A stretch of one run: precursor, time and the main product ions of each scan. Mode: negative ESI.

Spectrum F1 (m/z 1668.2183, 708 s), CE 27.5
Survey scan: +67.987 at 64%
305.2485;999
283.2647;321
796.5855;250
306.2539;204
797.5912;132
305.2808;69
1098.8682;55
1403.9700;51
508.3445;46
284.2699;44
401.1245;37
285.0715;34
279.3508;31
155.2352;24

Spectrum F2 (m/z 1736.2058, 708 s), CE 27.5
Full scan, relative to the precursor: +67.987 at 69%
305.2495;999
1054.5413;498
388.0011;467
284.1544;391
178.2102;310
183.0076;309
147.6610;235
128.9473;228

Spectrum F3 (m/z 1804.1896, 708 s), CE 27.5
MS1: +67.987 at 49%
305.2522;999
1472.2159;914
443.0616;867
656.0908;858
508.7402;858
430.2126;824
452.6655;729
480.0276;718
282.3411;684
307.6228;627
166.9868;525
157.2027;481

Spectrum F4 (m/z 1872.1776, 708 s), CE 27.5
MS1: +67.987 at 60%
888.0112;999
1223.5660;900
537.0812;852
416.5208;755
422.3514;732
320.4290;673
253.0229;665
154.7960;558
181.2516;520
134.3981;500
139.9920;469
144.3086;435

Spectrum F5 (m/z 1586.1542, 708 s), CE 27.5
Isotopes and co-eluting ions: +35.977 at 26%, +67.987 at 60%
327.2315;999
879.5465;506
1032.2643;491
328.2383;482
346.3655;404
321.6525;399
170.7767;332
179.0355;320
183.1980;287
181.9361;276
146.5983;265
159.7766;256
183.4894;244
110.6280;195

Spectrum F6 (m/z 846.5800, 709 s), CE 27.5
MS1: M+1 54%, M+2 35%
305.2487;999
283.2652;357
91.9724;174
91.9783;132
281.2450;87
182.0154;82
280.2384;79

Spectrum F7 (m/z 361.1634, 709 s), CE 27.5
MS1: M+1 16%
236.1063;999
221.1550;680
293.1761;298
91.9733;250
244.7817;76
131.9669;76
62.9947;74
92.9998;70
76.0465;66

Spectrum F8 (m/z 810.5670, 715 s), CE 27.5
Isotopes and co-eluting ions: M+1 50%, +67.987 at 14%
303.2331;999
259.2431;121
279.2334;60
524.3370;59
91.9782;48
492.3100;40
91.9723;36
810.5607;32
283.2655;26
788.3204;22
159.8893;21

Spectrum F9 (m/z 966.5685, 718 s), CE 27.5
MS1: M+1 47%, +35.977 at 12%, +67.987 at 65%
112.9871;999
91.9745;650
210.1196;132
317.2792;123
113.0691;117
137.8454;111

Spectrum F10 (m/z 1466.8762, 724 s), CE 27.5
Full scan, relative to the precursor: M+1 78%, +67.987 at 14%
306.0835;999
1466.8638;828
368.9191;245
219.9798;241

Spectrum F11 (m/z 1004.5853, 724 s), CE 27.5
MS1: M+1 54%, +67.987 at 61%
112.9872;999
91.9756;333
233.6870;94
459.5749;91
136.7697;83
433.0298;82
103.5994;78
133.6917;72
76.2008;72
78.7328;71

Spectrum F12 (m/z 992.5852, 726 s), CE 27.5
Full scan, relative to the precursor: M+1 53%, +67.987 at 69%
112.9871;999
91.9762;257
684.2939;55
641.0224;51
305.2451;49
635.4590;49
691.0869;49
84.0596;42

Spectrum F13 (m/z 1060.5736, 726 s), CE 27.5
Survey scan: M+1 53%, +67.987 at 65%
112.9872;999
91.9777;193
180.9738;153
91.9714;106
390.4035;57
167.7945;56

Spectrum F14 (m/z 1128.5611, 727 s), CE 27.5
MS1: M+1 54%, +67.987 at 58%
112.9871;999
91.9735;311
809.2839;103
955.6664;99
100.9403;98
180.9751;97
638.6711;97
451.4422;89
138.0912;83
128.0863;74

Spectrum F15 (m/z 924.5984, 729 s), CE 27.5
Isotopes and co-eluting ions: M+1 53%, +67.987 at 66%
112.9870;999
91.9776;144
140.6004;39
110.9556;39
69.4152;36

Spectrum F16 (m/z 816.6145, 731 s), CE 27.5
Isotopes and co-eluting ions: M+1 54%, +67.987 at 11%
281.2488;999
91.9737;199
492.3466;101
756.5999;89
281.2783;77
808.8054;58
389.1258;57
750.8763;56
233.1848;52
279.2312;52
249.2856;48
76.8818;47

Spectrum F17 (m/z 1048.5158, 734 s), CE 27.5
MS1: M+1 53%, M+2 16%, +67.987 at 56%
91.9755;999
112.9873;779
776.5654;483
327.2335;478
139.1751;179
219.0422;176
409.2726;170
238.1837;169
75.0244;164
236.9760;155
73.9802;133
168.9050;133

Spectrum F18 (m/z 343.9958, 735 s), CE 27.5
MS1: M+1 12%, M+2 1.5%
300.0034;999
91.9763;806
343.9945;517
227.9835;294
256.0150;237
251.9443;231
103.9214;215
101.0551;207
79.0541;175
80.0084;167

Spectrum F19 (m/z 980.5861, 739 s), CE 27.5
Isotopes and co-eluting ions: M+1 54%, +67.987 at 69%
112.9871;999
327.2336;168
91.9773;151
776.5566;85
568.0814;51
180.9741;47
289.1672;44
265.2429;43
99.8653;41
73.0019;40

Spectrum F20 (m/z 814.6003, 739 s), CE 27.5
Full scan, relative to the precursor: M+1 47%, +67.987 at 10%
279.2330;999
91.9728;117
492.3463;81
91.9791;75
310.7769;50
553.2947;48
284.8385;41
56.9102;30

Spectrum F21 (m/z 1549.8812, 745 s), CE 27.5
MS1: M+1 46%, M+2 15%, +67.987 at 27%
1481.8895;999
306.0829;706
328.0660;258
303.2324;254
1480.8898;253
1174.8154;211
1173.8021;127
158.0468;100
1482.8856;100
262.0953;65
307.0875;61
750.5383;56
647.6158;53
386.5680;47

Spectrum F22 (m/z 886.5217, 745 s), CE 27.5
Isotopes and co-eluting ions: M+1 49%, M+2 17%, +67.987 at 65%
303.2327;999
91.9762;361
464.3140;195
750.5414;189
259.2431;85
876.8983;79
325.3344;75
380.8713;62
633.1116;61
343.9177;58

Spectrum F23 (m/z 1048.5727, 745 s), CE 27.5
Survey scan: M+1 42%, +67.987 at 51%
112.9873;999
91.9767;367
446.8171;82
84.0293;77
180.9742;76

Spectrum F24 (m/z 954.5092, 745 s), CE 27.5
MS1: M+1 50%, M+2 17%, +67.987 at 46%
303.2342;999
91.9732;678
750.5426;338
91.9795;269
464.3132;152
219.7619;129
112.9867;122
101.0063;104

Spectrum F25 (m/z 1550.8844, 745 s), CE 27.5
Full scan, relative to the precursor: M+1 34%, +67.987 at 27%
1482.8940;999
303.2336;922
306.0830;918
328.0670;281
1175.8074;204
1481.9155;201
1217.3365;168
464.3086;156
446.3183;139
304.2375;139
158.0473;134
753.9127;125
300.6140;123
631.2416;121

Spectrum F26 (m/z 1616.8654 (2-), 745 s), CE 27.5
1480.8914;999
306.0833;201
1173.7982;152
328.0647;109
2057.1768;82
1524.8660;73
1195.8173;67
270.0987;41

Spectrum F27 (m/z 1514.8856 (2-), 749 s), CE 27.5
1480.8916;999
1481.9067;839
306.0834;454
1173.8119;261
1174.8032;159
1209.0801;139
2008.7693;131
2135.5554;127
328.0650;108
241.4538;75

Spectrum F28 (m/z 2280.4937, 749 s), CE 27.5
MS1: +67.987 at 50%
1480.8701;999
306.0831;741
1481.8859;663
1173.7986;291
1296.5275;242
757.0371;239
1070.2913;226
459.8034;216
847.6962;215
921.3244;215
730.1969;208
299.9725;201
336.3000;198
500.2932;196

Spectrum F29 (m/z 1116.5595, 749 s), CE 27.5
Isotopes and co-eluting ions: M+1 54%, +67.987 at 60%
112.9873;999
91.9728;518
91.9791;217
1072.3967;160
180.9742;145
104.8550;123
79.9107;112

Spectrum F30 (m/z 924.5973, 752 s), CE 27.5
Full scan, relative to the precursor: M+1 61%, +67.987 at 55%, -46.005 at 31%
112.9872;999
91.9739;587
199.0242;137
274.0218;131
73.9686;110

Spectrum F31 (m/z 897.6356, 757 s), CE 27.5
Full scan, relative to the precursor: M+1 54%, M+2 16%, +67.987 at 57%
112.9871;999
91.9758;283
769.6254;152
699.7617;77
131.8993;72
459.4347;66
100.8617;66
147.9815;66
78.9313;58

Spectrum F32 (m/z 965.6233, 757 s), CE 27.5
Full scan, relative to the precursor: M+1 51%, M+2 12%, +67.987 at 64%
112.9871;999
91.9732;314
769.6141;146
803.7330;133
722.6550;100

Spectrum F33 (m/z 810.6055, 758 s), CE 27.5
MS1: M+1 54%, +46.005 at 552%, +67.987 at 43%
303.2332;999
91.9735;300
91.9793;169
305.2495;151
620.0036;101
222.7968;96
96.9966;95
744.3428;94
203.1994;93
165.1584;84
79.9927;80
65.9613;71

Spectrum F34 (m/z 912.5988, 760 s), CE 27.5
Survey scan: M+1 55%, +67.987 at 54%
112.9871;999
91.9775;271
91.9719;181
298.7692;106
299.8952;91

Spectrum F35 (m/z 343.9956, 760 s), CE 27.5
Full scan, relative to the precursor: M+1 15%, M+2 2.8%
300.0048;999
343.9978;502
256.0161;413
91.9755;307
86.9734;211

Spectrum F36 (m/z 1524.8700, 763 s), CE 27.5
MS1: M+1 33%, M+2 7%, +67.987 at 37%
1456.8684;999
306.0833;566
1455.8722;206
1149.7942;171
538.6689;152
489.6864;152
176.5564;136
442.9402;131

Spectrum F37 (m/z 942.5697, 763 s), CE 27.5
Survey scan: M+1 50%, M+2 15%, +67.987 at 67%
112.9872;999
91.9743;313
747.1289;75
153.1839;75
451.3726;71
310.1653;70
125.8836;58

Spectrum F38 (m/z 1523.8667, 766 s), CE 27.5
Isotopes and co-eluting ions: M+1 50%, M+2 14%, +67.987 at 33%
1455.8782;999
306.0840;695
328.0662;296
1454.8838;155
1148.8037;150
1128.4941;148
158.0481;140
1467.2310;125
605.3979;121
644.7841;114
148.0399;106
110.1647;97
214.5327;96

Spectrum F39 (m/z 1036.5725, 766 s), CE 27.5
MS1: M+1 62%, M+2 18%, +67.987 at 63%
112.9872;999
91.9757;197
180.9744;106
702.3151;52
661.9813;48
135.1204;45
188.9504;43
87.0485;38

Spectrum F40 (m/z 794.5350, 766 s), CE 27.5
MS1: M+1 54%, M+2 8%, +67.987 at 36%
279.2331;999
91.9737;100
331.2653;96
283.2644;76
464.3120;73
446.3050;62
726.5439;48
417.3065;36
216.0165;36
579.2194;35
763.9295;32
177.1875;29
678.3033;28
214.9775;28

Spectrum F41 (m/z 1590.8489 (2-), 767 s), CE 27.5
1454.8700;999
743.6097;348
1147.8052;276
3016.4116;186
1215.0835;158
306.0837;141
658.0728;138
690.0456;131
607.3907;126
429.4702;121
275.5571;111

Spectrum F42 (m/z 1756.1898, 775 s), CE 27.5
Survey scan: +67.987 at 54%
760.0489;999
676.2297;932
319.8741;685
120.6779;537
125.7416;530
133.0113;521
126.4055;511
126.6547;459

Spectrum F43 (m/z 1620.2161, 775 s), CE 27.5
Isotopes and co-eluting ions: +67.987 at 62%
281.2487;999
283.2648;264
282.2526;234
772.5844;228
773.5905;182
284.2687;91
508.3410;66
500.2661;34
1219.4777;34
468.4439;32
539.5842;30
283.2898;29
254.7442;24
237.9689;23

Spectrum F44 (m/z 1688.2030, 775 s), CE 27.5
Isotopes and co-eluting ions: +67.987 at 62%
281.2489;999
772.5814;570
283.2654;481
1082.1210;466
452.3447;453
640.3317;418
302.7511;407
249.4760;395
305.6151;377
549.5867;366
410.7585;351
142.7099;335
195.6638;275

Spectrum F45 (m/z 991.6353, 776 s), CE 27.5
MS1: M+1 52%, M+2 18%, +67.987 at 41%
112.9871;999
91.9730;298
795.6393;185
91.9795;103
368.7498;50
475.8635;46
461.1798;46
221.9120;44
241.0520;42
292.0396;41
104.8938;38

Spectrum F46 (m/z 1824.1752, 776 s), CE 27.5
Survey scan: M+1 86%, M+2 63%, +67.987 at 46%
674.1049;999
954.6448;967
508.0456;842
127.1702;490

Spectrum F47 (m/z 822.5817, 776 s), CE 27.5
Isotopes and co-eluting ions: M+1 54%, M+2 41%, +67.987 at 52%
281.2493;999
283.2661;288
91.9731;221
91.9793;90
500.4690;78
247.9683;69

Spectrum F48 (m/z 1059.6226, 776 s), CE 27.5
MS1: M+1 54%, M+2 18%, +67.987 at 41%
112.9873;999
91.9737;400
180.9738;130
781.1738;95
350.7673;90
189.9218;86
139.0946;85
491.2596;85
423.7479;81
75.0438;76

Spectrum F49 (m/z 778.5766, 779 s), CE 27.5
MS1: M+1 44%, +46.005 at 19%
329.2487;999
91.9749;241
466.3308;154
448.3190;65
459.2278;45
385.2670;44
191.2064;41
329.2095;27

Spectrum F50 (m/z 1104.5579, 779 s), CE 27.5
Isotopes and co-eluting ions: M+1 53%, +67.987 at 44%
112.9873;999
91.9742;346
180.9745;163
379.9239;67
248.9615;64
501.8273;64
206.2600;62
225.9227;58
79.0966;51

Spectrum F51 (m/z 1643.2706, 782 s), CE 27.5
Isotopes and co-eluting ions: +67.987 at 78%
795.6395;999
796.6428;827
281.2483;201
168.0444;135
555.4424;56
686.9714;56
661.2420;55
644.4619;53
629.0523;49
443.7733;42
168.2752;38
227.7565;37
167.7859;32
184.0564;31

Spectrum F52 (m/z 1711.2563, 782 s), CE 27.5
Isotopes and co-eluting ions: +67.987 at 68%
795.6409;999
796.6423;580
1168.4226;202
884.6895;191
168.0442;183
405.9996;158
343.7793;153
322.5231;151
260.3418;146
281.2523;140
217.5531;133
228.0928;131
131.5608;92

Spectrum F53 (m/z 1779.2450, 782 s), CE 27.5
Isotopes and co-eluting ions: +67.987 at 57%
795.6481;999
796.6484;786
361.4742;355
220.7815;305
237.6923;294
256.5473;285
304.7919;273
192.2902;272
191.2488;271
168.5954;257
183.2814;251
228.8880;246
133.9867;230
130.5526;204

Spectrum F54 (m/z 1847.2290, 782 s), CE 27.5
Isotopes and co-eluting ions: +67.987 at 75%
795.6390;999
579.4780;952
637.2897;678
200.2568;489
183.0096;471
202.7644;464

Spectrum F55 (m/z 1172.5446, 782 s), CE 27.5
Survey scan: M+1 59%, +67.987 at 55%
112.9873;999
91.9745;676
180.9743;230
248.9603;144
573.7332;133
318.9693;125
243.0651;121
100.9366;110

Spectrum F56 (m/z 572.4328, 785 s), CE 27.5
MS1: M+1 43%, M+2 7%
572.4327;999
91.9735;94
233.1553;54
91.9798;34
239.9937;22
438.8827;21
533.2086;21
140.8533;20
57.0405;15
59.0774;14

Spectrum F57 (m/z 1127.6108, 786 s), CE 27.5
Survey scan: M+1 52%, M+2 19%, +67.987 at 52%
112.9870;999
91.9775;268
180.9740;209
91.9715;119
248.9617;97
791.7166;91
734.2359;83
231.9368;74
143.1870;70

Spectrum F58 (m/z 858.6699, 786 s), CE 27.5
307.2640;999
281.2485;786
798.6467;775
279.2333;627
309.2796;455
283.2635;396
168.0439;381
91.9746;310
311.2956;218
78.9595;179
550.2368;78
485.5263;74
255.2348;73
335.2934;72

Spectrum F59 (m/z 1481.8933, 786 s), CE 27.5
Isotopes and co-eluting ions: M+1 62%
1481.9019;999
306.0838;671
636.6916;508
1311.4507;488
844.0131;478
1396.4124;461
445.2461;458
495.8046;455
1016.0002;435

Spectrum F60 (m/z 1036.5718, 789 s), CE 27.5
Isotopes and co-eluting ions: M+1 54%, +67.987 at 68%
112.9872;999
91.9739;158
180.9753;101
790.7247;42
281.9916;39
397.2597;37
77.0502;34

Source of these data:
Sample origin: Mus musculus
MS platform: Thermo Q Exactive Orbitrap
Sample: material: blood plasma; treatment: dimethyl fumarate; medium: control diet; sample source: Plasma; diet: ctrl
Data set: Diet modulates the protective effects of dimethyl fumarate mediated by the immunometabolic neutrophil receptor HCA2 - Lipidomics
